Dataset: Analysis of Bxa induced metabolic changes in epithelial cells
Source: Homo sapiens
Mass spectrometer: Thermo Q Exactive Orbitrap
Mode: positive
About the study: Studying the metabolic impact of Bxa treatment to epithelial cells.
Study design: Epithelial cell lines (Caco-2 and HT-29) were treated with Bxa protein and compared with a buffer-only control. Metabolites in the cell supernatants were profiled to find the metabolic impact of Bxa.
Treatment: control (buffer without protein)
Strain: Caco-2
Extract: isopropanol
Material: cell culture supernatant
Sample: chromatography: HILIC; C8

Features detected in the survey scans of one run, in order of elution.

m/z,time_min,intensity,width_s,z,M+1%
124.087,7.00,1.7e5,3,1,5
102.128,7.00,1.2e5,11,-,-
362.020,7.00,1.0e5,5,-,-
294.033,7.00,7.3e4,5,1,11
134.060,7.00,7.2e4,10,1,8
343.296,7.00,5.6e4,3,1,20
262.180,7.00,3.8e4,11,-,-
174.149,7.00,3.7e4,9,-,-
413.106,7.00,3.0e4,4,-,-
481.094,7.00,2.4e4,3,1,22
565.076,7.00,1.9e4,3,-,-
351.991,7.00,1.9e4,3,-,-
330.301,7.01,3.2e4,11,1,27
273.254,7.01,5.9e4,4,1,17
430.008,7.01,2.3e4,4,-,-
316.321,7.02,1.7e5,11,1,22
203.081,7.02,1.2e5,19,-,-
144.982,7.02,1.1e5,4,1,5
202.078,7.02,3.5e4,29,-,-
118.086,7.02,5.9e4,11,-,-
608.386,7.02,3.0e4,4,1,33
438.379,7.02,2.4e4,12,-,-
231.116,7.02,1.9e4,12,-,-
226.952,7.03,1.2e5,3,-,-
172.085,7.03,3.7e4,10,1,15
158.964,7.03,3.0e4,4,-,-
296.046,7.04,8.5e4,3,1,5
170.078,7.04,4.9e4,6,-,-
153.074,7.04,4.2e4,10,-,-
171.078,7.04,2.2e4,6,-,-
167.154,7.04,2.0e4,11,-,-
121.966,7.04,1.8e4,12,-,-
150.128,7.04,1.7e5,3,1,11
250.178,7.04,3.6e4,7,1,13
111.055,7.04,2.2e4,5,-,-
83.060,7.04,1.9e4,11,-,-
482.406,7.05,2.8e4,13,-,-
346.025,7.05,2.4e4,5,1,16
448.016,7.05,1.8e4,2,-,-
210.050,7.06,7.0e4,6,-,-
379.122,7.06,2.8e4,6,1,17
363.127,7.06,2.4e4,4,-,-
380.029,7.06,2.3e4,3,-,-
454.111,7.06,4.7e4,3,1,19
533.105,7.06,2.9e4,6,1,19
447.110,7.06,2.1e4,6,1,24
306.191,7.06,2.1e4,3,-,-
330.146,7.08,2.0e4,5,-,-
177.069,7.08,4.0e4,6,-,-
618.194,7.08,3.3e4,5,-,-
133.099,7.09,3.7e4,5,-,-
367.122,7.09,2.2e4,3,-,-
469.185,7.09,2.0e4,4,-,-
203.053,7.10,2.2e4,5,-,-
482.220,7.10,2.4e4,3,1,24
205.068,7.10,2.2e4,6,-,-
329.143,7.11,1.8e5,5,-,-
397.130,7.11,6.6e4,5,-,-
406.132,7.11,2.0e4,4,-,-
465.118,7.12,6.7e4,6,-,-
550.207,7.12,4.8e4,5,-,-
133.032,7.12,3.6e4,3,-,-
799.669,7.12,9.1e4,5,-,-
244.053,7.12,8.1e4,6,-,-
237.087,7.12,2.5e4,5,-,-
797.653,7.12,2.1e4,4,1,40
192.159,7.13,4.6e4,4,1,12
761.653,7.13,1.8e4,4,1,51
152.054,7.14,7.7e4,1,-,-
773.654,7.14,4.9e4,4,1,47
783.637,7.14,2.8e4,4,1,51
568.164,7.14,1.9e4,2,-,-
302.196,7.15,1.8e4,3,-,-
134.060,7.16,2.6e4,4,1,13
170.085,7.16,1.8e4,5,-,-
359.039,7.16,2.0e4,3,-,-
170.077,7.16,1.9e4,4,-,-
250.178,7.16,1.8e4,4,-,-
759.638,7.17,9.2e4,4,1,60
501.031,7.17,4.6e4,4,-,-
530.072,7.17,1.9e4,3,-,-
209.996,7.17,1.9e4,3,-,-
781.620,7.17,2.9e4,4,1,59
707.122,7.17,2.2e4,3,1,29
433.043,7.18,1.7e5,3,1,9
102.055,7.18,8.0e4,3,-,-
604.076,7.18,6.1e4,3,1,20
536.089,7.18,5.7e4,2,1,19
87.026,7.18,4.0e4,3,-,-
757.622,7.18,3.5e4,4,1,48
148.043,7.18,1.9e4,4,-,-
262.010,7.19,1.2e5,4,-,-
132.097,7.19,3.5e4,4,-,-
586.120,7.19,4.1e4,5,1,16
132.099,7.19,3.6e4,3,-,-
347.099,7.20,1.2e5,6,-,-
518.132,7.20,2.0e4,4,-,-
483.074,7.21,4.1e4,6,1,16
568.163,7.21,3.0e4,4,1,24
415.087,7.21,6.3e4,4,-,-
636.151,7.21,2.1e4,5,1,24
133.099,7.22,4.0e4,6,-,-
329.143,7.23,1.8e5,5,1,12
753.588,7.23,6.5e4,4,1,44
80.049,7.23,2.7e4,4,-,-
482.219,7.23,2.5e4,4,1,21
156.077,7.24,1.7e5,4,1,5
703.283,7.24,1.8e4,4,-,-
729.591,7.25,1.2e5,4,1,48
705.591,7.25,1.1e5,3,1,44
244.053,7.25,9.3e4,9,1,7
727.573,7.25,2.7e4,3,1,51
686.182,7.25,1.8e4,6,-,-
550.207,7.25,4.9e4,4,1,22
618.194,7.25,3.9e4,4,1,23
177.069,7.26,5.0e4,8,-,-
533.105,7.26,3.9e4,6,1,22
751.573,7.26,3.0e4,4,1,42
199.044,7.26,2.7e4,3,-,-
158.964,7.26,1.9e4,4,-,-
196.170,7.27,1.7e5,4,-,-
465.118,7.27,7.9e4,6,1,17
134.117,7.27,2.2e4,4,-,-
717.591,7.27,6.7e4,4,1,39
221.026,7.27,3.9e4,3,-,-
192.159,7.27,2.9e4,3,-,-
289.013,7.27,1.9e4,3,-,-
161.092,7.28,9.8e4,1,-,-
146.092,7.29,6.6e4,2,-,-
739.573,7.29,2.2e4,4,1,41
144.065,7.29,7.8e4,3,-,-
144.982,7.29,6.4e4,5,-,-
316.321,7.30,1.0e5,5,1,20
245.222,7.30,7.7e4,3,1,15
78.175,7.30,4.5e4,3,-,-
78.176,7.30,3.2e4,3,-,-
146.980,7.30,2.7e4,5,-,-
330.301,7.30,2.6e4,6,1,27
296.046,7.30,2.5e4,2,-,-
78.286,7.30,1.9e4,3,-,-
133.105,7.31,1.8e5,2,-,-
74.096,7.31,1.4e5,6,1,4
726.059,7.31,8.9e4,1,1,11
118.086,7.31,5.5e4,6,-,-
759.551,7.31,3.6e4,2,2,78
134.060,7.31,2.9e4,4,-,-
100.112,7.31,2.3e4,6,-,-
482.220,7.31,2.3e4,1,-,-
80.617,7.31,2.1e4,2,-,-
183.074,7.31,1.4e5,3,1,6
397.130,7.31,1.1e5,1,-,-
380.028,7.31,7.3e4,4,1,11
165.113,7.31,4.8e4,5,-,-
601.093,7.31,3.4e4,2,-,-
527.350,7.31,2.9e4,1,-,-
118.065,7.31,2.7e4,16,-,-
130.159,7.31,1.8e4,6,-,-
701.560,7.32,1.4e5,3,1,41
448.016,7.32,1.0e5,3,1,10
516.003,7.32,9.7e4,3,1,13
583.991,7.32,4.6e4,5,1,14
651.978,7.32,3.9e4,5,1,16
787.953,7.32,2.8e4,2,-,-
262.180,7.32,2.6e4,6,-,-
719.966,7.32,2.5e4,3,-,-
102.128,7.32,8.5e4,6,1,7
689.560,7.32,4.7e4,2,1,37
258.109,7.32,3.3e4,3,-,-
402.234,7.33,2.3e4,2,-,-
723.542,7.33,9.7e4,3,1,50
791.529,7.33,2.3e4,3,-,-
711.542,7.34,5.2e4,2,1,39
250.178,7.34,4.4e4,6,1,13
158.959,7.35,3.2e4,2,-,-
86.096,7.36,1.8e5,1,-,-
540.890,7.36,2.1e4,9,-,-
697.526,7.36,1.9e4,5,-,-
159.967,7.37,1.6e5,2,-,-
600.883,7.37,4.5e4,5,-,-
542.928,7.37,1.9e4,5,-,-
474.941,7.37,2.6e4,7,-,-
173.452,7.37,2.1e4,5,-,-
132.102,7.38,1.6e5,1,-,-
70.542,7.38,7.2e4,5,-,-
78.096,7.38,5.2e4,5,-,-
216.923,7.38,3.3e4,6,-,-
406.953,7.38,2.6e4,6,-,-
228.018,7.38,2.3e4,5,-,-
472.902,7.38,2.2e4,10,-,-
185.115,7.38,1.4e5,9,1,10
270.978,7.38,1.2e5,6,-,-
236.072,7.38,1.1e5,7,-,-
771.353,7.38,1.0e5,5,1,11
669.372,7.38,7.4e4,4,2,42
70.542,7.38,6.5e4,5,-,-
78.096,7.38,4.3e4,5,-,-
85.650,7.38,4.0e4,5,-,-
85.651,7.38,3.1e4,5,-,-
107.728,7.38,1.8e4,6,-,-
93.204,7.38,1.8e4,5,-,-
135.003,7.39,7.6e4,7,-,-
160.968,7.39,5.8e4,6,-,-
173.454,7.39,2.0e4,4,-,-
737.359,7.39,1.2e5,5,2,49
703.366,7.39,9.0e4,5,1,11
635.378,7.39,3.7e4,4,-,-
226.741,7.39,2.0e4,4,-,-
225.892,7.41,2.1e4,5,-,-
227.161,7.41,2.1e4,5,-,-
132.102,7.41,1.5e5,2,-,-
362.915,7.41,4.8e4,4,-,-
226.744,7.41,1.9e4,7,-,-
663.058,7.42,3.1e4,3,1,23
641.076,7.42,3.0e4,3,1,34
152.071,7.43,4.1e4,5,-,-
102.128,7.43,9.6e4,2,-,-
619.094,7.43,4.1e4,3,-,-
192.063,7.46,3.4e4,3,1,10
172.094,7.46,7.1e4,4,-,-
250.178,7.46,4.2e4,4,1,16
451.216,7.46,2.0e4,2,-,-
140.068,7.46,1.8e4,4,-,-
377.080,7.47,4.7e4,2,1,13
445.067,7.47,3.4e4,2,1,17
289.090,7.47,3.4e4,2,-,-
284.134,7.47,2.4e4,2,-,-
74.096,7.47,1.0e5,4,1,4
328.161,7.47,9.6e4,2,1,14
333.116,7.47,9.2e4,2,1,14
495.242,7.47,3.8e4,2,1,23
355.098,7.47,3.2e4,2,-,-
421.106,7.48,1.8e5,2,1,15
490.286,7.48,4.0e4,2,1,19
202.180,7.48,3.5e4,3,1,18
261.145,7.48,3.2e4,3,1,17
165.113,7.48,3.0e4,4,-,-
469.040,7.48,2.5e4,3,1,21
283.127,7.48,2.0e4,3,-,-
372.187,7.48,1.7e5,2,1,16
377.142,7.48,1.7e5,2,1,16
171.084,7.48,1.1e5,4,1,4
399.124,7.48,7.6e4,2,1,15
379.070,7.48,5.0e4,3,1,19
557.081,7.48,4.6e4,2,1,20
447.058,7.48,2.7e4,3,1,17
262.180,7.48,2.3e4,4,1,24
416.213,7.49,1.7e5,2,1,15
421.169,7.49,1.6e5,2,1,16
465.132,7.49,9.7e4,2,1,16
533.120,7.49,6.7e4,2,1,21
357.088,7.49,6.0e4,3,1,15
534.313,7.49,3.6e4,2,1,26
601.107,7.49,2.3e4,2,-,-
174.124,7.50,1.4e5,2,1,6
443.150,7.50,5.6e4,2,1,24
351.128,7.50,3.4e4,2,-,-
329.146,7.50,3.1e4,2,-,-
274.201,7.50,2.7e4,3,1,15
539.268,7.50,2.1e4,2,-,-
738.401,7.50,1.9e4,2,-,-
460.239,7.50,1.2e5,2,1,18
465.195,7.50,8.3e4,2,1,22
773.937,7.50,5.5e4,3,1,19
487.177,7.50,3.3e4,2,-,-
569.975,7.51,1.8e5,7,1,12
637.963,7.51,1.1e5,7,1,14
705.950,7.51,7.1e4,3,1,19
86.096,7.51,1.7e5,4,-,-
709.036,7.51,7.1e4,5,1,20
641.049,7.52,1.2e5,5,1,19
780.109,7.52,5.0e4,4,-,-
777.023,7.52,4.8e4,5,1,18
141.066,7.52,2.9e4,2,-,-
315.127,7.52,2.0e4,7,-,-
747.659,7.52,1.9e4,4,-,-
783.195,7.52,7.4e4,4,1,27
645.678,7.52,4.7e4,3,2,42
749.202,7.52,3.4e4,3,1,16
713.665,7.52,3.2e4,3,2,52
611.684,7.52,2.9e4,3,2,48
196.097,7.52,2.6e4,3,-,-
504.266,7.52,2.4e4,3,-,-
678.129,7.52,2.1e4,4,2,42
715.208,7.53,1.4e5,3,1,23
647.221,7.53,1.0e5,3,1,21
712.122,7.53,9.2e4,4,1,25
786.282,7.53,3.7e4,3,1,38
715.710,7.53,2.5e4,3,2,128
579.233,7.53,2.0e4,4,1,23
647.722,7.53,1.9e4,3,2,113
440.173,7.54,8.0e4,4,1,17
681.214,7.54,4.4e4,3,2,45
679.671,7.54,3.4e4,3,2,48
750.745,7.54,2.8e4,3,2,52
516.210,7.54,2.9e4,4,1,23
719.233,7.54,2.1e4,3,2,44
124.100,7.54,2.0e4,4,-,-
445.137,7.55,6.0e4,4,1,15
784.739,7.55,2.3e4,3,2,59
597.112,7.55,4.6e4,8,-,-
723.258,7.55,2.7e4,3,1,41
581.111,7.55,2.2e4,4,-,-
649.703,7.55,2.0e4,3,2,51
655.271,7.55,1.9e4,3,-,-
720.172,7.55,1.9e4,3,1,27
575.130,7.56,8.8e4,9,1,21
309.162,7.56,8.7e4,3,1,12
513.124,7.56,3.7e4,4,1,16
652.185,7.56,3.3e4,3,1,24
584.198,7.56,3.2e4,3,1,24
685.240,7.56,1.9e4,3,2,47
306.075,7.56,1.8e5,4,-,-
377.149,7.56,5.4e4,4,1,14
176.066,7.57,1.0e5,9,-,-
238.088,7.57,4.9e4,4,-,-
442.050,7.57,3.1e4,4,-,-
374.063,7.57,2.9e4,4,-,-
510.038,7.58,2.3e4,4,-,-
353.135,7.58,2.6e4,4,-,-
134.117,7.58,2.3e4,3,-,-
162.076,7.59,4.5e4,10,1,9
165.113,7.59,3.2e4,6,-,-
196.170,7.59,1.9e5,10,-,-
192.061,7.59,2.9e4,3,-,-
166.086,7.60,7.9e4,16,-,-
148.097,7.60,4.3e4,4,-,-
86.096,7.60,1.9e5,10,1,5
152.071,7.60,1.5e5,4,-,-
260.186,7.60,1.3e5,3,1,15
203.081,7.60,1.1e5,19,-,-
226.958,7.60,2.3e4,5,-,-
178.144,7.61,4.8e4,3,1,10
144.065,7.61,2.0e4,9,-,-
150.058,7.62,3.8e4,16,-,-
614.341,7.62,3.0e4,3,-,-
634.877,7.62,1.6e5,5,1,10
546.354,7.62,5.8e4,3,1,35
525.375,7.62,3.8e4,3,-,-
552.403,7.62,2.1e4,3,1,31
171.084,7.63,1.7e5,7,-,-
702.864,7.63,1.1e5,5,1,13
770.851,7.63,8.6e4,5,1,12
250.178,7.63,3.6e4,6,-,-
482.406,7.63,2.5e4,8,-,-
83.060,7.63,2.2e4,6,-,-
570.458,7.63,1.8e4,7,1,29
172.094,7.64,1.8e5,5,-,-
399.251,7.64,2.6e4,9,-,-
294.155,7.64,2.2e4,13,-,-
526.432,7.64,2.2e4,7,-,-
316.321,7.64,1.2e5,8,1,20
150.112,7.64,7.8e4,5,-,-
144.982,7.64,6.9e4,8,-,-
566.455,7.64,3.2e4,3,1,46
171.186,7.64,3.1e4,21,-,-
232.917,7.64,2.8e4,5,-,-
300.905,7.64,2.2e4,4,-,-
228.196,7.64,2.0e4,13,-,-
438.379,7.64,2.0e4,8,-,-
322.887,7.64,1.8e4,4,-,-
164.930,7.65,5.1e4,5,-,-
262.180,7.65,3.6e4,9,1,20
142.948,7.65,2.3e4,5,-,-
134.060,7.65,2.0e4,7,-,-
130.159,7.65,1.8e4,9,-,-
544.339,7.66,3.3e4,3,1,32
146.980,7.66,3.2e4,7,-,-
100.112,7.66,2.6e4,9,-,-
152.071,7.66,1.6e5,2,-,-
74.096,7.66,1.3e5,6,1,5
150.112,7.66,8.3e4,3,1,7
582.863,7.66,6.4e4,2,-,-
650.850,7.66,4.4e4,2,-,-
247.129,7.66,3.7e4,3,-,-
718.838,7.66,3.1e4,2,-,-
438.206,7.66,2.9e4,3,1,26
786.825,7.66,2.2e4,2,-,-
228.069,7.66,2.1e4,37,-,-
167.154,7.66,2.0e4,17,-,-
446.888,7.67,1.9e5,2,1,7
514.876,7.67,1.1e5,2,-,-
202.078,7.67,3.2e4,43,-,-
120.081,7.67,3.0e4,15,-,-
734.812,7.67,2.2e4,1,-,-
310.913,7.67,1.4e5,2,1,4
530.850,7.67,8.8e4,2,-,-
522.356,7.67,6.9e4,3,1,30
598.837,7.67,5.4e4,1,-,-
313.999,7.67,4.6e4,2,-,-
572.371,7.67,4.5e4,3,1,28
550.387,7.67,3.8e4,3,1,31
180.904,7.67,3.2e4,2,-,-
666.824,7.67,3.0e4,2,-,-
682.798,7.67,2.7e4,2,-,-
272.186,7.67,2.6e4,3,-,-
300.004,7.67,2.3e4,2,-,-
174.938,7.68,1.6e5,2,-,-
462.862,7.68,1.6e5,2,-,-
546.824,7.68,8.7e4,2,-,-
106.951,7.68,8.0e4,3,-,-
